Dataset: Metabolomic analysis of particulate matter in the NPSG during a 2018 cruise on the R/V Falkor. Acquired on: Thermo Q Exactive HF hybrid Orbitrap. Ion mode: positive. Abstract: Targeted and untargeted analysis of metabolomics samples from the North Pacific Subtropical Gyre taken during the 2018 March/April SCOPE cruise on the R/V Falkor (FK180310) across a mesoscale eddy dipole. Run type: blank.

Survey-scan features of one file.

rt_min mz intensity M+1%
8.66 183.028 6.3e5 -
8.69 84.012 4.1e5 -
8.71 225.021 4.4e5 -
8.72 123.040 2.8e7 4
8.72 148.106 9.9e6 11
8.72 124.041 3.5e6 -
8.72 165.132 2.2e6 10
8.72 181.031 2.2e6 -
8.72 132.102 1.2e6 6
8.72 147.100 8.1e5 -
8.72 143.048 6.3e5 -
8.72 239.021 4.2e5 -
8.72 199.041 3.1e5 -
8.74 140.004 3.9e5 -
8.74 83.015 3.4e5 -
8.74 158.015 3.1e5 -
8.75 94.546 3.5e5 -
8.78 135.047 6.4e5 -
8.81 97.992 1.4e6 -
8.98 135.047 3.1e6 6
8.98 162.112 4.6e5 -
9.00 198.997 4.7e5 -
9.10 129.066 3.3e5 -
9.29 74.097 2.2e6 6
9.70 104.107 1.7e6 5
9.72 269.125 4.6e5 7
9.78 166.957 5.0e5 -
9.79 95.044 5.6e5 -
9.82 195.010 3.8e5 -
9.84 164.960 4.6e5 -
9.87 713.066 1.1e7 12
9.87 711.069 9.5e6 -
9.87 717.061 4.9e6 -
9.87 709.073 4.8e6 11
9.87 719.058 2.1e6 6
9.87 444.056 1.5e6 -
9.87 179.040 1.2e6 -
9.87 448.051 1.1e6 -
9.87 499.057 1.1e6 -
9.87 553.059 1.0e6 -
